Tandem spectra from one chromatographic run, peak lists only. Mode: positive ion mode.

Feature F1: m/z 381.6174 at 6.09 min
M/Z,height
129.1008,21.9
257.1973,9.1
294.8919,5.4
340.2594,10.5
372.9575,14.0
373.2904,12.4
376.7794,6.5
378.9615,100.0
379.2960,71.2
379.9629,7.6

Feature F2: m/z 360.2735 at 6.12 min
M/Z,height
95.0838,6.1
129.1009,27.6
180.9797,6.3
257.1976,10.2
294.8928,12.1
350.9300,6.5
354.2709,20.6
354.9394,5.7
355.9372,8.9
360.2747,100.0

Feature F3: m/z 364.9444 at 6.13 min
M/Z,height
129.1009,43.2
257.1968,18.8
294.8910,15.4
350.9286,14.6
355.9371,19.7
358.9419,14.6
359.2736,14.0
360.2740,62.6
360.9430,31.9
364.9464,100.0

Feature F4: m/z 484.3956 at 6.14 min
M/Z,height
129.1012,53.2
257.1966,17.0
372.9586,20.1
373.2914,21.0
378.9617,100.0
379.2962,82.7
385.2923,44.9
385.7939,20.2
441.8332,24.5
442.3356,13.6

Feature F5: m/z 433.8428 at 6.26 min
M/Z,height
142.0852,25.7
202.1911,39.4
220.1676,35.8
276.7094,74.8
277.2110,23.4
326.2433,57.8
333.2514,100.0
333.7533,38.8
389.7935,64.7
390.2950,26.8

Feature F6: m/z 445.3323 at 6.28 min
M/Z,height
114.0899,25.8
142.0850,64.1
185.1643,18.1
213.1595,28.4
225.1704,18.5
276.7096,25.4
326.2434,100.0
333.2513,29.7
340.2588,26.9
389.7936,23.4

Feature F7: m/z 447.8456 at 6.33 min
M/Z,height
114.0894,27.5
142.0851,73.2
171.1488,16.7
185.1646,18.8
213.1593,31.1
227.1751,18.6
312.2277,60.1
326.2432,100.0
333.2518,17.0
340.2588,34.2

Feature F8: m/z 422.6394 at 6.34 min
M/Z,height
129.1009,63.7
149.0222,53.4
374.2903,74.5
378.2888,100.0
378.9606,55.6
382.2776,75.8
415.9722,62.2
416.9716,52.3
418.9656,51.9
420.3223,53.9

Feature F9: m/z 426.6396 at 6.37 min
M/Z,height
129.1009,20.4
174.0542,17.2
298.1758,28.9
368.9488,15.4
374.2901,33.6
382.7793,11.5
416.9695,29.2
417.3062,19.5
422.9751,100.0
423.3098,59.1

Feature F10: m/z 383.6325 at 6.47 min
M/Z,height
129.1010,100.0
257.1970,34.1
283.7172,33.6
294.8929,31.3
340.2589,47.5
376.7796,35.6
377.9624,72.4
378.2933,34.4
379.9595,38.3
380.2916,19.2

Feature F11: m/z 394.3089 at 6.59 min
M/Z,height
129.1010,100.0
276.7103,32.4
326.2445,31.1
333.2523,34.7
369.9522,43.8
370.2866,29.9
378.9505,42.4
379.9679,45.1
385.2928,64.0
392.3020,34.3

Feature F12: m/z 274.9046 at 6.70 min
M/Z,height
95.0834,18.8
109.0991,11.3
129.1008,100.0
148.0761,12.1
151.0851,29.7
231.0808,16.1
238.1549,12.4
257.0595,19.8
257.1966,40.3
259.1946,11.0

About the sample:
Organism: Xenorhabdus
Instrument: impact
Preparation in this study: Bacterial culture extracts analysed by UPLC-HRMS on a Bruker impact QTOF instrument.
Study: Xenorhabdus Photorhabdus GoetheUni
